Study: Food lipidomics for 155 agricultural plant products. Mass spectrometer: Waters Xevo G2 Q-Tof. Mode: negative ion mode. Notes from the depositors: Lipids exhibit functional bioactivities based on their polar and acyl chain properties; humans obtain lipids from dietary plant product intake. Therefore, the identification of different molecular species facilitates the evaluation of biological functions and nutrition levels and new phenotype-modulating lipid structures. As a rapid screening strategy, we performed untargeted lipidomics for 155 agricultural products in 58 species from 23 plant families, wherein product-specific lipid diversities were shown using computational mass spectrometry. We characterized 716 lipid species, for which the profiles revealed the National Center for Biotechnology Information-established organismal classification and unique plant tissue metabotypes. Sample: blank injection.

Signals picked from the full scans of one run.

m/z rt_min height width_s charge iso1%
100.933 7.07 2.4e2 2 - -
219.838 7.08 2.4e2 2 - -
106.039 7.08 2.4e2 3 - -
142.040 7.08 1.4e2 2 - -
255.823 7.08 4.0e2 1 - -
156.895 7.09 1.9e2 2 - -
695.469 7.09 2.3e2 4 - -
221.840 7.09 3.0e2 3 - -
255.818 7.09 2.9e2 2 - -
142.885 7.09 2.1e2 2 - -
178.062 7.09 2.1e2 2 - -
136.047 7.10 1.4e2 2 - -
320.713 7.10 4.2e2 2 - -
136.051 7.10 3.8e2 1 - -
199.805 7.11 3.3e2 5 - -
318.714 7.11 2.1e2 2 - -
693.442 7.12 2.5e2 3 - -
181.936 7.12 2.0e2 2 - -
124.051 7.12 1.8e2 2 - -
121.039 7.12 3.2e2 1 - -
148.048 7.12 1.5e2 5 - -
243.905 7.13 2.7e2 2 - -
221.842 7.13 2.7e2 3 - -
187.941 7.14 1.7e2 5 - -
697.476 7.14 1.5e2 4 - -
160.846 7.14 1.4e2 2 - -
257.823 7.14 1.6e2 3 - -
181.938 7.15 2.2e2 2 - -
199.808 7.15 2.6e2 4 - -
430.636 7.15 1.4e2 3 - -
756.440 7.16 1.4e2 2 - -
695.470 7.17 3.2e2 2 - -
142.881 7.17 3.0e2 2 - -
144.884 7.18 3.5e2 3 - -
695.457 7.19 2.8e2 2 - -
187.944 7.19 1.4e2 2 - -
123.056 7.20 3.1e2 2 - -
146.875 7.21 1.4e2 2 - -
671.469 7.21 4.3e2 2 - -
106.041 7.21 2.0e2 4 - -
492.112 7.21 1.8e2 1 - -
145.050 7.21 1.5e2 3 - -
243.902 7.21 1.9e2 3 - -
693.445 7.22 4.0e2 2 - -
318.718 7.22 1.6e2 3 - -
154.924 7.22 3.0e2 1 - -
255.820 7.22 2.4e2 2 - -
148.050 7.23 2.0e2 6 - -
204.933 7.23 3.2e2 1 - -
182.838 7.23 2.2e2 2 - -
144.883 7.24 3.3e2 3 - -
158.974 7.24 3.0e2 3 - -
216.874 7.24 2.1e2 1 - -
120.058 7.24 1.6e2 2 - -
261.890 7.25 3.0e2 2 - -
142.882 7.25 3.5e2 4 - -
110.035 7.26 2.9e2 2 - -
124.050 7.26 1.6e2 2 - -
137.026 7.26 2.5e2 2 - -
121.033 7.27 2.4e2 2 - -
121.042 7.27 1.8e2 2 - -
299.201 7.28 3.9e2 7 - -
672.478 7.28 2.8e2 1 - -
144.879 7.29 3.6e2 6 - -
158.978 7.29 2.0e2 2 - -
120.055 7.29 1.6e2 1 - -
216.909 7.29 1.4e2 3 - -
106.042 7.29 3.2e2 2 - -
146.969 7.30 3.5e2 3 - -
107.023 7.30 1.6e2 2 - -
669.452 7.30 3.3e2 2 - -
199.803 7.30 3.2e2 2 - -
221.850 7.30 1.6e2 2 - -
187.941 7.30 1.4e2 1 - -
100.934 7.31 2.6e2 2 - -
299.195 7.31 4.1e2 1 - -
695.464 7.32 2.9e2 5 - -
148.051 7.32 2.6e2 2 - -
121.040 7.32 2.1e2 2 - -
693.450 7.32 1.9e2 2 - -
494.109 7.32 1.7e2 2 - -
130.041 7.32 1.6e2 4 - -
158.973 7.33 2.4e2 1 - -
134.037 7.34 2.3e2 2 - -
669.448 7.34 2.6e2 3 - -
180.858 7.34 1.9e2 3 - -
286.750 7.34 1.6e2 1 - -
150.058 7.34 1.3e2 3 - -
219.844 7.35 4.5e2 7 - -
100.932 7.35 2.2e2 2 - -
255.817 7.35 2.0e2 1 - -
257.816 7.35 2.5e2 6 - -
693.459 7.35 1.7e2 2 - -
122.037 7.37 2.8e2 2 - -
120.055 7.37 1.6e2 3 - -
144.882 7.38 4.1e2 6 - -
199.802 7.38 4.1e2 1 - -
123.056 7.38 3.2e2 3 - -
318.716 7.38 2.4e2 2 - -
138.063 7.38 1.8e2 2 - -
130.044 7.38 1.5e2 3 - -
695.448 7.39 4.3e2 4 - -
245.896 7.39 2.5e2 1 - -
106.045 7.39 1.7e2 3 - -
181.932 7.39 2.9e2 3 - -
485.291 7.39 1.9e2 2 - -
107.027 7.39 1.5e2 2 - -
324.711 7.40 3.0e2 5 - -
137.010 7.40 1.8e2 2 - -
134.040 7.40 1.7e2 2 - -
137.037 7.40 1.7e2 1 - -
671.459 7.40 3.9e2 7 - -
189.858 7.40 2.0e2 2 - -
181.942 7.40 1.6e2 4 - -
110.038 7.40 1.5e2 3 - -
139.007 7.40 1.4e2 3 - -
199.806 7.41 3.4e2 2 - -
148.052 7.41 3.0e2 1 - -
142.881 7.41 4.2e2 1 - -
243.899 7.41 4.0e2 3 - -
322.718 7.42 3.6e2 2 - -
257.822 7.42 2.8e2 1 - -
669.443 7.42 2.4e2 2 - -
492.102 7.42 1.7e2 3 - -
144.878 7.42 1.6e2 4 - -
129.019 7.42 1.6e2 2 - -
672.473 7.43 2.8e2 2 - -
106.044 7.43 2.5e2 2 - -
130.041 7.43 2.2e2 1 - -
162.839 7.43 1.4e2 1 - -
148.048 7.44 1.4e2 3 - -
255.824 7.44 2.5e2 1 - -
318.709 7.45 1.6e2 3 - -
127.051 7.45 2.2e2 2 - -
199.803 7.45 4.2e2 1 - -
216.885 7.46 3.2e2 2 - -
120.057 7.46 1.6e2 1 - -
110.027 7.46 1.6e2 1 - -
671.470 7.47 3.9e2 2 - -
146.882 7.48 1.7e2 1 - -
124.053 7.48 2.2e2 2 - -
139.011 7.48 1.9e2 2 - -
136.047 7.48 2.5e2 1 - -
123.054 7.49 3.7e2 2 - -
157.052 7.49 1.4e2 3 - -
137.039 7.49 2.7e2 2 - -
221.842 7.50 3.0e2 2 - -
673.466 7.50 1.4e2 2 - -
199.799 7.50 2.3e2 2 - -
130.041 7.50 1.9e2 2 - -
243.901 7.51 3.3e2 4 - -
121.040 7.51 1.7e2 8 - -
221.839 7.52 2.7e2 1 - -
148.048 7.52 2.0e2 2 - -
123.056 7.53 2.5e2 2 - -
318.722 7.53 1.8e2 3 - -
107.026 7.53 3.1e2 2 - -
255.823 7.53 2.4e2 1 - -
261.886 7.53 1.6e2 1 - -
320.711 7.53 3.7e2 1 - -
669.441 7.54 4.2e2 2 - -
121.038 7.54 3.9e2 2 - -
670.450 7.54 3.0e2 1 - -
494.110 7.54 1.9e2 1 - -
322.707 7.55 3.6e2 1 - -
124.049 7.55 1.7e2 3 - -
697.465 7.55 1.6e2 2 - -
187.943 7.55 2.4e2 2 - -
180.860 7.55 2.0e2 2 - -
216.910 7.55 1.3e2 3 - -
221.838 7.57 2.4e2 1 - -
137.036 7.57 1.4e2 4 - -
119.948 7.58 1.4e2 3 - -
672.463 7.58 2.2e2 3 - -
148.055 7.58 2.0e2 2 - -
136.054 7.58 1.9e2 2 - -
125.034 7.59 2.4e2 2 - -
693.433 7.59 2.1e2 1 - -
299.199 7.60 4.4e2 3 - -
430.627 7.60 2.5e2 3 - -
255.823 7.60 3.3e2 2 - -
158.978 7.60 2.6e2 2 - -
756.444 7.60 2.0e2 1 - -
139.005 7.60 1.7e2 1 - -
124.052 7.61 2.5e2 5 - -
136.049 7.61 2.0e2 2 - -
100.931 7.61 1.7e2 2 - -
181.937 7.61 3.1e2 2 - -
216.876 7.62 1.8e2 3 - -
320.712 7.62 4.4e2 2 - -
695.468 7.62 2.7e2 2 - -
299.864 7.62 1.4e2 2 - -
695.458 7.62 4.2e2 5 - -
430.627 7.62 2.5e2 3 - -
324.714 7.62 1.8e2 2 - -
245.897 7.62 1.7e2 1 - -
137.034 7.62 1.6e2 1 - -
148.052 7.63 3.0e2 1 - -
121.038 7.63 2.5e2 3 - -
107.021 7.63 2.8e2 1 - -
121.042 7.63 2.3e2 1 - -
257.820 7.64 3.1e2 3 - -
697.475 7.64 1.5e2 1 - -
199.805 7.65 2.8e2 4 - -
669.437 7.65 3.1e2 1 - -
694.451 7.65 2.2e2 1 - -
100.935 7.65 2.1e2 2 - -
428.631 7.65 1.8e2 1 - -
134.032 7.65 1.5e2 4 - -
123.052 7.66 2.7e2 2 - -
182.838 7.66 2.7e2 2 - -
181.936 7.66 2.5e2 2 - -
160.846 7.67 3.3e2 1 - -
756.436 7.68 1.3e2 2 - -
734.469 7.69 1.4e2 2 - -
123.056 7.70 2.3e2 3 - -
127.050 7.70 2.0e2 1 - -
224.896 7.70 1.6e2 2 - -
134.036 7.70 2.6e2 1 - -
166.013 7.70 1.3e2 2 - -
187.941 7.71 2.5e2 2 - -
158.976 7.71 2.0e2 2 - -
255.818 7.72 2.1e2 2 - -
119.947 7.72 1.8e2 4 - -
286.759 7.72 1.7e2 2 - -
671.477 7.73 3.8e2 2 - -
670.447 7.73 2.6e2 2 - -
257.815 7.73 2.0e2 1 - -
162.842 7.73 2.2e2 3 - -
137.008 7.73 1.7e2 3 - -
121.045 7.73 1.5e2 4 - -
146.880 7.74 1.4e2 2 - -
110.043 7.74 1.8e2 4 - -
120.022 7.74 1.5e2 2 - -
142.884 7.74 3.1e2 4 - -
299.202 7.74 2.4e2 2 - -
150.068 7.74 1.3e2 4 - -
144.886 7.75 3.7e2 2 - -
697.481 7.75 2.1e2 1 - -
219.850 7.76 2.8e2 2 - -
324.712 7.76 1.9e2 2 - -
216.882 7.76 1.8e2 2 - -
134.036 7.76 1.9e2 2 - -
107.024 7.76 2.3e2 4 - -
299.198 7.77 3.7e2 2 - -
671.465 7.77 3.6e2 3 - -
100.933 7.77 3.2e2 1 - -
669.447 7.77 2.8e2 4 - -
259.811 7.77 2.1e2 2 - -
243.896 7.78 3.2e2 3 - -
261.889 7.78 2.1e2 2 - -
106.038 7.78 3.1e2 1 - -
121.040 7.79 2.8e2 2 - -
691.424 7.79 1.5e2 2 - -
671.456 7.80 3.1e2 2 - -
255.824 7.80 2.6e2 3 - -
125.036 7.80 1.6e2 2 - -
695.457 7.80 2.8e2 1 - -
199.806 7.80 2.2e2 2 - -
263.887 7.81 1.6e2 2 - -
139.050 7.81 1.4e2 5 - -
142.881 7.81 3.6e2 3 - -
107.021 7.82 2.2e2 2 - -
204.930 7.82 1.6e2 2 - -
134.037 7.82 1.5e2 2 - -
148.048 7.83 2.4e2 4 - -
299.201 7.83 2.6e2 3 - -
107.027 7.84 2.5e2 2 - -
148.052 7.84 1.6e2 2 - -
693.468 7.84 2.7e2 2 - -
142.886 7.84 2.6e2 3 - -
139.006 7.85 2.6e2 4 - -
299.866 7.85 1.4e2 2 - -
145.051 7.85 4.3e2 1 - -
695.465 7.86 3.1e2 5 1 50
318.717 7.86 2.2e2 4 - -
134.033 7.86 1.3e2 3 - -
671.458 7.87 4.0e2 3 - -
142.882 7.87 2.8e2 2 - -
221.843 7.87 3.1e2 5 - -
669.443 7.87 2.8e2 2 - -
261.895 7.87 1.8e2 2 - -
100.934 7.87 1.6e2 3 - -
299.202 7.88 3.8e2 2 - -
199.803 7.88 2.8e2 3 - -
259.816 7.89 2.2e2 1 - -
492.109 7.89 2.5e2 3 - -
123.056 7.89 2.4e2 3 - -
158.975 7.89 3.6e2 1 - -
106.039 7.90 2.3e2 3 - -
324.718 7.90 2.1e2 2 - -
672.454 7.90 3.0e2 1 - -
125.036 7.90 1.5e2 4 - -
221.837 7.91 3.8e2 2 - -
197.813 7.91 3.6e2 2 - -
257.820 7.91 2.6e2 3 - -
107.027 7.91 1.6e2 2 - -
199.808 7.91 3.4e2 3 - -
255.827 7.91 2.2e2 2 - -
754.428 7.92 2.8e2 2 - -
121.040 7.92 2.6e2 1 - -
150.069 7.92 1.7e2 2 - -
124.054 7.92 2.6e2 2 - -
148.048 7.93 3.2e2 2 - -
146.884 7.94 2.9e2 2 - -
669.451 7.94 2.7e2 3 - -
187.945 7.94 1.9e2 2 - -
255.817 7.94 2.5e2 2 - -
322.712 7.94 3.2e2 4 - -
160.840 7.94 3.0e2 2 - -
136.049 7.96 3.2e2 4 - -
696.462 7.96 1.6e2 2 - -
243.899 7.96 3.6e2 2 - -
158.978 7.96 1.9e2 3 - -
100.934 7.96 2.0e2 2 - -
139.008 7.97 1.9e2 1 - -
107.025 7.97 1.5e2 3 - -
123.055 7.97 2.4e2 4 - -
148.051 7.97 1.9e2 2 - -
106.042 7.98 2.1e2 3 - -
492.098 7.98 1.5e2 2 - -
191.854 7.98 3.2e2 1 - -
221.843 7.99 3.6e2 5 - -
286.754 7.99 1.6e2 1 - -
297.874 7.99 2.2e2 2 - -
122.038 7.99 1.8e2 2 - -
162.899 7.99 1.5e2 2 - -
182.837 7.99 2.0e2 3 - -
758.454 8.00 2.7e2 2 - -
160.839 8.01 1.5e2 2 - -
322.716 8.01 3.8e2 3 - -
299.202 8.01 3.4e2 1 - -
121.040 8.01 2.6e2 3 - -
158.976 8.01 2.5e2 2 - -
324.709 8.01 1.8e2 2 - -
672.465 8.01 1.3e2 2 - -
257.815 8.02 1.9e2 2 - -
673.473 8.02 1.4e2 2 - -
107.026 8.03 3.0e2 4 - -
255.826 8.03 2.2e2 2 - -
219.849 8.04 4.5e2 4 - -
142.879 8.04 2.3e2 4 - -
134.034 8.05 2.3e2 4 - -
100.931 8.05 1.6e2 3 - -
144.880 8.06 4.3e2 4 - -
142.884 8.06 2.6e2 2 - -
124.051 8.07 4.5e2 1 - -
145.053 8.07 1.3e2 3 - -
123.058 8.08 1.6e2 4 - -
100.934 8.08 2.9e2 5 - -
127.047 8.08 2.1e2 2 - -
695.473 8.08 1.9e2 3 - -
149.042 8.08 1.7e2 1 - -
181.936 8.08 1.4e2 1 - -
257.819 8.09 3.6e2 2 - -
671.467 8.10 4.3e2 2 - -
121.040 8.10 2.3e2 2 - -
322.711 8.10 3.2e2 4 - -
158.977 8.10 3.1e2 2 - -
299.202 8.10 3.0e2 4 - -
286.757 8.10 1.9e2 2 - -
221.842 8.11 3.5e2 4 - -
320.717 8.12 3.8e2 1 - -
212.852 8.12 1.9e2 2 - -
181.936 8.13 3.0e2 2 - -
142.882 8.13 3.1e2 2 - -
693.448 8.13 2.2e2 3 - -
119.946 8.13 1.5e2 2 - -
669.449 8.14 2.9e2 2 - -
107.022 8.14 2.2e2 2 - -
112.985 8.14 1.5e2 2 - -
201.800 8.14 1.4e2 3 - -
146.876 8.15 1.8e2 2 - -
320.717 8.16 3.5e2 4 - -
137.010 8.16 2.8e2 2 - -
150.068 8.16 1.3e2 2 - -
299.202 8.17 3.5e2 3 - -
695.467 8.17 1.8e2 2 - -
106.043 8.17 1.8e2 2 - -
100.933 8.17 3.0e2 2 - -
146.968 8.18 4.3e2 3 - -
144.878 8.18 4.3e2 1 - -
158.970 8.18 2.2e2 3 - -
199.806 8.18 2.0e2 2 - -
187.936 8.18 1.9e2 3 - -
136.052 8.18 2.9e2 2 - -
672.469 8.18 1.8e2 2 - -
322.715 8.19 4.2e2 2 - -
137.034 8.19 2.9e2 1 - -
697.483 8.20 3.1e2 2 - -
255.822 8.20 1.5e2 3 - -
696.462 8.20 1.5e2 1 - -
130.042 8.20 1.5e2 5 - -
221.843 8.21 2.5e2 2 - -
134.033 8.21 1.8e2 2 - -
171.066 8.21 1.4e2 2 - -
136.047 8.21 1.4e2 2 - -
181.934 8.22 1.9e2 1 - -
158.978 8.22 3.9e2 3 - -
299.206 8.23 3.5e2 2 - -
